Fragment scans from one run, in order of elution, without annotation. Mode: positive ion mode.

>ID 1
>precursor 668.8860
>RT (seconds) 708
#m/z  int [%]
158.9629  39
200.9513  17
226.9547  100
227.9633  33
270.9807  23
294.9345  17
311.2964  24
362.9226  24
397.1367  20
430.9146  36

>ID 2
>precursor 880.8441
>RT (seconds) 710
#m/z  int [%]
158.9656  19
217.1051  100
221.1166  18
226.9512  81
469.9168  18
472.9076  24
498.9188  25
499.8904  32
540.8978  21
608.8795  54

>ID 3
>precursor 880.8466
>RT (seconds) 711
#m/z  int [%]
217.1040  100
226.9530  20
362.9311  15
469.9281  9
472.9027  12
498.9084  10
608.8850  12
610.9255  12
678.8906  9
743.2713  9

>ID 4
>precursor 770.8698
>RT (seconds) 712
#m/z  int [%]
158.9647  11
226.9524  100
294.9382  28
307.9705  6
362.9272  68
363.1695  7
363.9374  10
430.9150  42
431.9090  8
498.9025  8

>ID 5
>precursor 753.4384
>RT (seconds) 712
#m/z  int [%]
123.0440  7
226.9521  10
260.9489  6
354.8849  7
514.8845  7
685.4326  100
686.4392  33
687.4323  8
710.3935  8
712.3669  7

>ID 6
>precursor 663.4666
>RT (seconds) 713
#m/z  int [%]
226.9517  26
294.9362  14
439.2065  25
495.2606  58
496.2670  29
551.3298  100
552.3384  36
553.3346  19
607.3873  78
608.3945  25

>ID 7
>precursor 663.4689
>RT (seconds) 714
#m/z  int [%]
200.9574  32
226.9515  29
362.9380  23
363.9434  18
495.2688  57
496.2710  47
551.3306  100
552.3351  34
607.3924  64
608.3916  38

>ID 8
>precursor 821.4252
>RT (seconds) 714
#m/z  int [%]
155.1533  11
158.9639  11
226.9485  35
362.9107  21
379.9242  11
470.9281  11
540.8950  13
685.4341  100
686.4449  47
687.4561  15

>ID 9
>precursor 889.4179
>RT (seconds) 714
#m/z  int [%]
158.9633  25
226.9518  100
228.1178  19
242.9242  23
270.9771  22
379.2185  19
420.8883  20
566.8785  19
685.4305  22
686.4323  18

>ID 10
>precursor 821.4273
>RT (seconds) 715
#m/z  int [%]
226.9499  19
312.9647  14
381.3619  14
430.9231  34
472.9046  14
571.9187  14
685.4374  100
686.2354  17
686.4443  52
819.6489  16

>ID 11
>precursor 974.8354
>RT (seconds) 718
#m/z  int [%]
226.9529  70
316.1124  19
362.9294  28
430.9187  100
431.9233  22
498.9029  50
566.8931  86
634.8827  20
702.8632  21
704.8820  21

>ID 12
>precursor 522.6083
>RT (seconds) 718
#m/z  int [%]
85.0655  11
125.1368  10
129.9917  11
158.9643  15
200.9485  13
254.0638  12
461.2743  11
520.3316  10
520.5868  10
522.6006  100

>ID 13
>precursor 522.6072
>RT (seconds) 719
#m/z  int [%]
137.0531  89
159.0369  86
196.1336  100
226.9498  82
249.1486  88
316.8662  89
353.2259  82
385.1793  88
503.3575  97
519.3193  82

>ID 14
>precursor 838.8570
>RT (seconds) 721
#m/z  int [%]
158.9652  13
173.0814  13
226.9517  78
294.9421  38
362.9268  81
430.9159  100
432.9204  11
498.9052  23
566.8828  16
634.8770  12

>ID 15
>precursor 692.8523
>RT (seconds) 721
#m/z  int [%]
158.9638  26
216.9200  22
218.9224  23
226.9548  100
284.1292  14
294.9355  20
336.9310  21
352.9008  35
420.8886  19
690.5783  16

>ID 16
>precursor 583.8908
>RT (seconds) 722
#m/z  int [%]
158.9669  18
197.0799  19
208.9485  16
226.9543  100
243.9423  23
312.9854  16
315.0838  16
362.9258  29
379.9120  30
539.8505  18

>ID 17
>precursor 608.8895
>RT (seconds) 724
#m/z  int [%]
135.0013  24
158.9637  38
200.9538  100
226.9520  44
230.9354  15
253.0781  15
265.9621  20
266.9594  16
336.9257  24
572.3408  18

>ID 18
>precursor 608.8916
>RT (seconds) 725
#m/z  int [%]
135.0037  15
158.9629  21
191.0665  11
200.9533  100
201.9547  15
226.9523  34
265.9707  16
269.0773  12
270.9812  26
336.9275  30

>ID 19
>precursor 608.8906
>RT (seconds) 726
#m/z  int [%]
116.0537  7
158.9662  12
200.9539  100
226.9516  28
242.9282  9
265.9623  14
268.9498  10
270.9817  10
336.9335  18
401.1455  8

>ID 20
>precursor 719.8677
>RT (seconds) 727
#m/z  int [%]
158.9650  26
216.9172  18
226.9572  100
242.9278  41
243.9449  34
311.9293  20
379.9256  26
408.9074  19
456.8411  18
466.9134  22

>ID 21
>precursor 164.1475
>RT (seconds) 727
#m/z  int [%]
94.0657  8
107.0718  9
120.0821  21
121.0889  14
134.0974  78
135.1044  100
136.1083  24
148.1160  28
149.1194  27
164.1462  25

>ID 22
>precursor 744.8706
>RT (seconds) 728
#m/z  int [%]
200.9531  23
226.9547  58
294.9368  38
336.9309  67
404.9160  100
406.9525  40
430.9068  30
472.9058  95
474.9470  25
540.8868  47

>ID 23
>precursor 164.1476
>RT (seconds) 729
#m/z  int [%]
94.0678  11
120.0815  19
121.0899  9
134.0978  70
135.1042  100
135.1403  9
136.1124  16
148.1138  42
149.1204  24
164.1454  28

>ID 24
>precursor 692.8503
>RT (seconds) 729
#m/z  int [%]
216.9232  48
218.9203  34
226.9512  100
336.9266  22
352.8960  20
352.9946  15
362.9330  21
404.9189  19
498.8899  18
540.9283  17

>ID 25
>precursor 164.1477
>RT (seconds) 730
#m/z  int [%]
116.0665  7
117.0743  9
120.0826  13
121.0885  7
134.0977  44
135.1047  100
136.1095  12
148.1126  24
149.1213  34
164.1458  27

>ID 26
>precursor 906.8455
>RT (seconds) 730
#m/z  int [%]
158.9631  21
226.9538  100
294.9420  18
362.9295  72
430.9167  60
431.9188  12
498.9095  44
566.8916  50
567.8916  14
634.8857  14

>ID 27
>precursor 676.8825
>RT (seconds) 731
#m/z  int [%]
200.9546  55
226.9518  63
268.9311  19
336.9301  100
362.9369  17
363.9294  19
404.9222  38
430.9093  17
472.9045  60
540.8879  19

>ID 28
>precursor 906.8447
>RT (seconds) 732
#m/z  int [%]
226.9534  34
294.9448  11
361.3301  8
362.9261  78
430.9175  100
498.9083  33
566.8932  44
634.8806  20
809.3417  8
838.8527  10

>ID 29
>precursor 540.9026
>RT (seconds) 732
#m/z  int [%]
124.0444  15
129.9883  23
132.9885  15
135.0032  29
200.9541  100
226.9547  18
227.9491  15
281.1725  15
319.2136  14
538.4063  15

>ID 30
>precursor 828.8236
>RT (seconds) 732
#m/z  int [%]
158.9649  50
226.9515  100
294.9400  23
336.9337  38
352.8968  34
362.9268  53
420.8877  27
472.9060  31
488.8745  24
756.9476  25

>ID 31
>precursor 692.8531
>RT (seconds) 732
#m/z  int [%]
158.9640  42
200.9540  26
216.9250  54
217.0845  17
226.9541  100
227.9611  17
257.0808  20
336.9266  30
362.9309  29
420.8889  23

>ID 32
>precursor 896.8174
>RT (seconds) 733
#m/z  int [%]
226.9508  100
379.1001  14
490.8826  16
558.8433  14
623.7993  14
624.9679  15
626.8541  14
765.9593  14
828.8261  14
855.2629  16

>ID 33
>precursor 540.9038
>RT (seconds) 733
#m/z  int [%]
130.9899  12
135.0064  23
158.9635  19
166.0627  13
200.9539  100
226.9543  40
228.9441  12
256.9334  16
402.2656  13
538.2104  15

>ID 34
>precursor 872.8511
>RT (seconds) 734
#m/z  int [%]
158.9645  21
226.9534  100
294.9376  32
353.0920  22
363.9403  23
430.9089  72
451.8856  27
568.9000  25
666.8262  33
728.8544  24

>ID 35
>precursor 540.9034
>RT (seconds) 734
#m/z  int [%]
138.0592  17
200.9524  100
226.9516  28
265.9655  35
268.9367  35
268.9710  15
270.9771  53
336.9307  50
337.9182  16
404.9174  19

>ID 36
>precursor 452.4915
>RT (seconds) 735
#m/z  int [%]
135.0013  79
158.9642  82
185.1165  88
201.1995  76
203.0981  97
226.9486  86
228.2286  95
276.9591  76
284.3001  89
394.2188  100

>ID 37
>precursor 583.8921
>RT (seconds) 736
#m/z  int [%]
107.9690  18
158.9621  24
226.9515  100
242.9337  21
243.9619  18
265.9698  17
396.8954  18
473.8577  20
567.2686  19
581.5007  18

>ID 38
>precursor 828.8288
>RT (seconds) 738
#m/z  int [%]
158.9673  27
200.9522  28
216.9182  23
226.9519  100
265.9656  28
352.9096  34
362.9297  41
420.8871  39
488.8798  35
490.8749  23

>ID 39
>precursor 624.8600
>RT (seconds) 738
#m/z  int [%]
158.9616  37
200.9555  46
216.9236  26
218.0819  17
218.9194  24
226.9520  100
265.9591  18
281.2917  19
298.9277  21
354.9227  20

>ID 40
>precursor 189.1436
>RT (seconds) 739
#m/z  int [%]
121.0914  12
131.0715  25
134.0961  100
135.0972  14
146.0927  11
148.1116  25
149.1227  93
150.1301  14
173.1049  10
174.1114  12

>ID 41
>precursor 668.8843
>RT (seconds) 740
#m/z  int [%]
158.9612  18
226.9506  100
243.9364  19
258.8248  24
336.9149  19
362.9251  41
404.9115  19
430.9168  32
462.8662  20
464.9160  17

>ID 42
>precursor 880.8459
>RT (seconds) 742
#m/z  int [%]
158.9661  34
226.9532  100
386.2781  22
430.9193  26
469.9167  23
472.9085  25
610.9089  37
676.8546  56
744.8697  38
854.8068  19

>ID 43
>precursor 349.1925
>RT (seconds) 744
#m/z  int [%]
115.0740  16
123.0423  16
166.9696  16
205.0435  14
216.0477  14
218.0428  19
230.0662  13
289.1403  13
339.0656  13
349.1884  100

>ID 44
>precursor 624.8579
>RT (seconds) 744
#m/z  int [%]
135.0076  18
200.9573  32
216.9221  25
218.9211  20
226.9521  100
269.9408  16
276.9437  16
344.9247  18
362.9304  16
366.9048  22

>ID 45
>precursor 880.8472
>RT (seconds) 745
#m/z  int [%]
200.9524  32
226.9505  100
362.9194  27
422.8895  20
430.9206  20
498.9008  20
608.8835  21
642.9222  23
676.8569  22
729.7927  20

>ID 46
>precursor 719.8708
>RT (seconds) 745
#m/z  int [%]
158.9651  27
200.9559  27
226.9531  100
242.9353  57
243.9437  55
294.9447  31
310.9306  27
311.9266  21
362.9307  36
434.8872  29

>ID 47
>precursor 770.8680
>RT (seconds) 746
#m/z  int [%]
158.9648  6
226.9533  100
294.9419  13
362.9320  47
363.9295  11
430.9178  28
431.9214  11
498.9008  6
566.8901  10
702.8887  6

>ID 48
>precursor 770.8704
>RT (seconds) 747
#m/z  int [%]
158.9643  6
226.9533  100
227.9556  8
294.9410  16
295.9317  7
362.9271  61
430.9147  24
431.9232  8
498.9015  9
566.8907  10

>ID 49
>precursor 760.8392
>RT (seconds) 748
#m/z  int [%]
135.0059  11
158.9647  14
216.9231  14
226.9504  100
294.9370  20
336.9252  17
352.8955  19
362.9257  26
420.8813  19
430.9236  19

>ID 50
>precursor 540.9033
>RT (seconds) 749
#m/z  int [%]
124.1192  19
135.0002  35
136.0091  15
162.0478  15
197.9731  14
200.9528  100
226.9581  23
363.1468  15
405.1441  22
466.8518  15

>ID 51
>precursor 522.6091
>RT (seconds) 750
#m/z  int [%]
135.0108  52
140.9671  59
158.9655  100
226.9509  54
270.3195  59
275.0616  62
302.1487  53
405.2322  53
432.2041  59
520.5771  56

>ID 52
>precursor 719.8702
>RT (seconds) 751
#m/z  int [%]
158.9661  26
226.9536  100
227.9524  24
265.9543  15
310.0034  16
352.8787  16
362.9252  31
381.0389  17
498.8854  15
642.8434  17

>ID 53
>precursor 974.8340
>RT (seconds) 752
#m/z  int [%]
158.9695  19
226.9529  55
294.9423  18
362.9274  33
430.9144  100
431.9131  16
498.8979  43
566.8885  65
634.8794  27
702.8826  30

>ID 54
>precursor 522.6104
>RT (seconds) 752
#m/z  int [%]
90.9742  66
158.9670  70
200.9532  100
222.1181  57
226.9476  68
245.2285  62
255.1215  68
270.3195  59
339.1088  67
496.1689  67

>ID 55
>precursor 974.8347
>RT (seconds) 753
#m/z  int [%]
158.9637  26
226.9516  90
362.9296  79
430.9119  100
431.9250  38
498.9050  89
566.8929  55
567.8940  34
634.8768  57
702.8655  37

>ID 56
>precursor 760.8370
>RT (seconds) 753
#m/z  int [%]
158.9677  27
226.9521  100
227.9607  26
294.9408  25
336.9296  34
352.8979  38
362.9270  57
420.8886  39
422.8817  35
430.9148  31

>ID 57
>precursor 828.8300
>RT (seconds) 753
#m/z  int [%]
226.9512  100
270.9779  29
352.8960  58
362.9268  82
420.8904  62
421.9026  38
422.8905  30
430.9195  46
488.8802  33
489.8813  36

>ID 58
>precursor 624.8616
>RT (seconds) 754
#m/z  int [%]
158.9642  49
200.9565  24
216.9235  22
218.9180  26
226.9526  100
227.9697  22
336.9503  21
352.9278  18
362.9277  18
366.9092  22

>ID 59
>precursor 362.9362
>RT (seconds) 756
#m/z  int [%]
90.9765  17
123.0483  12
158.9653  100
179.1567  10
180.1517  10
226.9570  32
230.0661  10
232.0647  12
239.9678  10
295.1871  10

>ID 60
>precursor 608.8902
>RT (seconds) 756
#m/z  int [%]
135.0044  19
158.9642  15
200.9520  100
226.9569  35
265.9637  13
270.9754  17
336.9239  24
606.3835  12
606.8956  21
607.3364  17

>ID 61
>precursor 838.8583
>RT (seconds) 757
#m/z  int [%]
158.9650  12
226.9529  63
362.9293  80
430.9156  100
431.9140  21
432.9146  13
498.9011  33
566.8876  14
567.8840  12
634.8859  12

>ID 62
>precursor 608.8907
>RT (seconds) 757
#m/z  int [%]
197.9692  23
200.9529  72
201.9569  23
226.9534  63
265.9605  30
270.9819  35
312.9324  23
336.9296  100
404.9158  62
472.9148  39

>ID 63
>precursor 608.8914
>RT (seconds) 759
#m/z  int [%]
106.9498  11
158.9673  10
174.9469  11
197.9751  11
200.9535  100
226.9518  25
226.9821  11
265.9671  11
336.9241  16
362.9415  14

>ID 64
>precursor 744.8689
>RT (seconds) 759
#m/z  int [%]
200.9538  100
226.9528  47
265.9690  41
270.9808  49
333.9526  20
336.9294  44
362.9209  22
404.9154  32
472.9122  26
651.8810  20

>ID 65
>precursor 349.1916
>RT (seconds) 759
#m/z  int [%]
180.0988  100
185.1196  89
228.0417  65
228.2011  53
259.7132  28
292.2275  42
331.2175  72

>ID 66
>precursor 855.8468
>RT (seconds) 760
#m/z  int [%]
153.9662  21
226.9533  100
303.1602  22
310.9261  26
362.9340  26
362.9658  26
430.9209  29
515.8954  33
566.8970  28
706.4697  21

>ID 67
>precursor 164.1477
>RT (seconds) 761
#m/z  int [%]
107.0711  18
118.0709  17
120.0821  30
134.0983  94
135.1053  100
136.1071  18
148.1122  28
149.1216  22
150.1230  21
164.1444  23

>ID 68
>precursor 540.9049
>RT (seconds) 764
#m/z  int [%]
132.9860  14
135.0025  35
158.9655  39
197.9778  13
200.9547  100
226.9521  14
227.9647  12
268.9408  13
316.8636  13
378.9201  14

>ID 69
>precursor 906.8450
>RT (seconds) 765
#m/z  int [%]
158.9669  19
226.9528  90
362.9290  46
404.9174  15
430.9136  100
431.9144  23
498.9018  46
566.8900  42
634.8735  27
702.8486  15

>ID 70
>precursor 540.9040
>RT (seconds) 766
#m/z  int [%]
129.9878  18
132.9904  16
135.0019  37
158.9659  33
197.9694  25
200.9527  100
222.9849  18
226.9511  25
269.0384  17
331.2208  20

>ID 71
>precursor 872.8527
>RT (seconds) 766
#m/z  int [%]
158.9644  18
226.9518  100
294.9449  15
362.9334  19
410.2881  15
430.9091  23
460.9285  17
566.8798  19
702.8494  24
703.8473  17

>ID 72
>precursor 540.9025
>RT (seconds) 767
#m/z  int [%]
129.9890  16
132.9879  17
135.0026  39
158.9632  32
200.9533  100
201.9601  17
226.9505  41
265.1545  17
271.0819  16
393.2552  17

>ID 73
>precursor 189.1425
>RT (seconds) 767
#m/z  int [%]
133.0889  12
134.0962  100
135.1000  25
148.1131  13
149.1194  12
150.1255  22
158.0997  14
159.0922  13
174.1233  13
189.1411  38

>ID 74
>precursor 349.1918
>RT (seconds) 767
#m/z  int [%]
216.0321  83
260.2034  100
331.2239  71
347.1592  66
347.2075  75
347.2371  51

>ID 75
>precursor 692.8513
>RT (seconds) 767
#m/z  int [%]
158.9629  20
200.9503  34
218.9211  19
226.9532  100
265.9601  13
336.9294  21
352.8960  34
362.9323  18
420.8835  13
502.8932  15

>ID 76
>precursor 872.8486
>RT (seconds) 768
#m/z  int [%]
158.9674  15
159.9567  20
226.9500  100
233.0753  17
252.9828  19
363.9355  15
430.9145  40
566.9020  19
602.8208  16
703.8719  17

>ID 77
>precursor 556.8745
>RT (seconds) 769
#m/z  int [%]
135.0104  19
158.9666  35
200.9496  36
216.9273  51
226.9532  100
227.9546  21
230.9200  25
267.0827  19
280.9141  21
437.8856  20

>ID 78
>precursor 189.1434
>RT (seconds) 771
#m/z  int [%]
132.0807  16
134.0974  100
135.1024  21
148.1148  26
149.1196  63
150.1253  21
151.1219  14
159.0923  14
173.1169  14
174.1242  25

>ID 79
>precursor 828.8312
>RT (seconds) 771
#m/z  int [%]
226.9554  100
265.9630  18
336.9340  23
352.8989  20
420.0031  19
420.8796  34
422.8834  33
430.9207  23
441.2200  19
556.8580  19

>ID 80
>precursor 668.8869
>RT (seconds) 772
#m/z  int [%]
129.9847  17
226.9531  100
227.9553  18
228.9591  17
362.9318  38
368.1892  19
394.8831  16
398.2398  16
430.9196  46
498.8965  20

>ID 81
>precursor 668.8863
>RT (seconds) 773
#m/z  int [%]
135.0040  18
153.1228  16
158.9636  30
200.9508  16
226.9552  100
326.8964  22
336.9321  17
362.9279  55
430.9136  20
433.9276  16

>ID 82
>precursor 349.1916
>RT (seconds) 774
#m/z  int [%]
159.0898  86
189.9979  73
216.0470  48
221.1194  100
230.0654  73
240.0514  66
246.1298  48
303.2323  73

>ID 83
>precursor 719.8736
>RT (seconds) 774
#m/z  int [%]
158.9661  28
219.1411  20
226.9532  100
294.9367  24
362.9284  55
379.9266  26
447.8995  66
448.8803  21
469.9488  27
717.5903  23

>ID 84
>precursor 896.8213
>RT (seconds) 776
#m/z  int [%]
158.9640  34
226.9537  100
279.9842  25
362.9231  29
488.8620  31
557.8875  20
566.8819  20
624.8453  26
692.8280  39
694.8277  28

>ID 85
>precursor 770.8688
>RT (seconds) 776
#m/z  int [%]
158.9665  16
226.9527  100
227.9584  5
294.9412  14
362.9282  49
363.9366  8
364.9346  7
430.9162  38
498.9021  10
566.8869  6

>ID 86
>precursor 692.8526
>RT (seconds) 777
#m/z  int [%]
136.0139  14
176.9768  14
216.9269  37
218.9219  16
226.9515  100
294.9361  20
352.8960  25
354.9004  15
362.9401  19
490.2728  14

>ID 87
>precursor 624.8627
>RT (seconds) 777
#m/z  int [%]
158.9643  17
216.9247  40
226.9527  100
284.2770  14
284.9216  14
336.9267  22
352.9024  17
353.9150  13
569.5502  13
593.3754  13

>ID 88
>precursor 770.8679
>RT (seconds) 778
#m/z  int [%]
158.9646  8
226.9525  100
294.9383  17
362.9276  47
430.9164  46
431.9221  6
472.9043  5
498.9017  8
566.8863  6
702.8478  5

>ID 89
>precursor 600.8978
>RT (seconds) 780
#m/z  int [%]
158.9644  18
216.9282  20
226.9515  100
336.9238  21
362.9331  62
430.9163  100
448.9289  20
498.9049  35
533.3128  20
566.8948  33

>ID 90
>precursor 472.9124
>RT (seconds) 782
#m/z  int [%]
135.0028  72
152.1415  28
158.9628  28
174.9414  32
200.9505  100
221.9756  31
226.9489  33
265.9624  28
273.2788  29
327.1190  30

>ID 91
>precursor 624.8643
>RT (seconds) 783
#m/z  int [%]
158.9636  19
200.9491  48
216.9238  36
226.9516  100
227.9543  23
336.9306  18
353.0768  21
423.2029  20
547.9167  18
554.8843  18

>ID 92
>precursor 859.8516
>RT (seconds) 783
#m/z  int [%]
158.9673  14
226.9537  100
270.9806  12
278.2227  12
362.9240  22
421.8979  14
430.9218  16
498.9023  36
566.8926  24
634.8806  21

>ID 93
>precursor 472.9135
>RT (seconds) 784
#m/z  int [%]
135.0043  51
162.9435  16
200.9539  100
226.9544  20
242.9462  22
312.8841  18
336.9206  22
429.2302  18
471.1832  18
471.3236  27

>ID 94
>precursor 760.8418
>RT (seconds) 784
#m/z  int [%]
158.9675  26
200.9548  21
216.9239  36
226.9528  100
336.9331  16
352.8987  55
362.9295  43
420.8849  16
422.8835  17
430.9155  19

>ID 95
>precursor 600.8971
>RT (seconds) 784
#m/z  int [%]
158.9621  36
200.9534  15
226.9523  100
227.9574  16
230.9297  7
294.9457  8
362.9248  52
430.9153  40
498.8941  16
499.9083  9

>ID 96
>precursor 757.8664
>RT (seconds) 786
#m/z  int [%]
158.9642  36
226.9533  100
294.9461  21
336.9269  28
362.9240  33
420.8802  25
430.9134  43
472.9026  31
608.8854  34
624.8625  22

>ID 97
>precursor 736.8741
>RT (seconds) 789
#m/z  int [%]
158.9649  34
226.9524  100
294.9425  21
362.9299  65
430.9159  92
462.8789  13
498.9013  26
566.8913  29
634.8838  30
702.8649  29

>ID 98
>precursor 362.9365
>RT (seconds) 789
#m/z  int [%]
90.9776  28
91.9773  6
134.0944  7
158.9650  100
159.9698  13
207.1287  8
226.9547  35
230.0699  14
306.1367  7
345.1605  7

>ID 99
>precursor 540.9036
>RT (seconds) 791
#m/z  int [%]
129.9825  6
158.9661  10
184.1349  6
200.9532  100
202.9960  6
226.9518  38
227.9571  5
310.9282  9
336.9248  10
378.9125  5

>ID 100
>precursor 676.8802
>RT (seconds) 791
#m/z  int [%]
200.9513  100
220.9388  8
226.9518  55
306.9005  9
336.9268  69
378.9111  14
404.9132  22
446.9062  14
447.9084  10
472.9070  10

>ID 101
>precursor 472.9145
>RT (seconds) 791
#m/z  int [%]
135.0036  12
158.9647  14
174.9537  36
179.8901  13
200.9543  100
242.8994  17
243.9365  13
284.9178  13
310.9255  22
355.2824  14

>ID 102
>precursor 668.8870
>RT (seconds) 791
#m/z  int [%]
158.9643  28
226.9521  100
330.9069  23
362.9287  56
398.9016  41
424.8941  33
430.9107  46
466.8876  30
498.8979  36
634.8724  24

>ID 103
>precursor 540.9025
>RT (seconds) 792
#m/z  int [%]
106.9475  7
135.0023  11
135.0545  6
158.9629  20
174.9570  7
200.9523  100
226.9526  17
304.9062  7
336.9239  11
538.3341  7

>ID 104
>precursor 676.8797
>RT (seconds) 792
#m/z  int [%]
158.9656  25
193.0874  9
200.9527  100
220.9442  13
226.9507  52
336.9282  54
372.8940  9
404.9161  26
472.8976  18
582.8487  10

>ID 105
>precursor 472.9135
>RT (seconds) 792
#m/z  int [%]
106.9504  41
107.9665  40
161.0158  33
197.0768  40
200.9530  100
242.9322  47
262.8716  35
280.8755  33
322.1739  35
349.1274  33

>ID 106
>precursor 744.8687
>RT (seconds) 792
#m/z  int [%]
200.9527  37
226.9501  38
280.9010  18
315.9317  15
336.9279  100
352.9194  16
360.8823  18
362.9266  17
404.9133  76
472.8981  50

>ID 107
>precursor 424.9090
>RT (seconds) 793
#m/z  int [%]
158.9667  20
162.1010  19
168.9394  20
220.9339  100
221.9383  19
238.9456  18
239.9526  20
272.9562  20
285.1329  25
288.9171  23

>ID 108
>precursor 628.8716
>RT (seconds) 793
#m/z  int [%]
158.9631  18
200.9568  8
220.9362  15
226.9507  36
260.8877  11
288.9235  100
324.8979  8
336.9259  11
356.9086  15
424.9109  15

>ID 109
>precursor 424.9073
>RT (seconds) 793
#m/z  int [%]
90.9753  24
149.0594  17
152.9501  16
220.9358  100
238.9392  16
278.8903  18
288.9205  15
289.8742  18
289.9216  15
314.1764  15

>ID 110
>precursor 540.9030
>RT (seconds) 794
#m/z  int [%]
158.9636  22
193.0966  17
200.9535  100
224.8759  12
226.9512  33
242.9217  13
273.0617  13
284.9047  13
308.8830  21
443.8955  18

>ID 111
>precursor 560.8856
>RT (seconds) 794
#m/z  int [%]
220.9368  47
226.9535  24
238.9427  10
278.9135  13
288.9217  100
298.9056  11
368.9038  10
394.8627  10
458.8286  10
458.8712  11

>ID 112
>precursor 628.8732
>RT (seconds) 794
#m/z  int [%]
158.9640  20
220.9330  16
226.9501  20
226.9788  14
288.9242  100
289.9283  17
424.9036  11
434.8974  11
440.8483  11
530.8494  11

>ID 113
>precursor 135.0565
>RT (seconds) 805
#m/z  int [%]
94.0675  15
97.9359  15
106.0645  13
107.0774  16
108.0805  14
114.9200  25
120.0811  45
121.0904  100
132.0876  15
133.0776  16

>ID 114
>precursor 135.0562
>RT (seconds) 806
#m/z  int [%]
104.0572  20
105.0523  22
106.0638  42
107.0711  16
115.0521  15
116.9297  14
120.0818  37
121.0881  100
121.1178  18
122.0944  16

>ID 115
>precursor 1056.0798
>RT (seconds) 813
#m/z  int [%]
135.0581  22
643.1805  8
836.3563  11
856.7554  9
895.1204  11
944.0028  100
946.5499  9
981.5595  14
1052.0006  12
1053.9445  14

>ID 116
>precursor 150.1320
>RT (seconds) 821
#m/z  int [%]
91.0572  4
106.0647  7
117.0702  3
120.0813  18
121.0860  3
132.0859  3
134.0961  46
135.1048  100
136.1070  16
150.1291  13

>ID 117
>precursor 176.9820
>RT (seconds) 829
#m/z  int [%]
120.9504  19
122.9503  53
131.9708  19
138.9633  45
140.9609  33
141.9633  21
156.9626  30
158.9704  100
174.9846  24
176.9783  47

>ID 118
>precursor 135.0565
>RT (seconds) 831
#m/z  int [%]
106.0705  14
120.0824  18
120.8638  9
121.0897  100
122.0891  21

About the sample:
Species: Acropora yongei
Mass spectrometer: maXis
Extract: 70% methanol
Method: C18 UPLC, positive ESI, maXis Q-TOF
Material: coral tissue extract
Data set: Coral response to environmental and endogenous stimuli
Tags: coral, bleaching, growth, ontogeny
Repository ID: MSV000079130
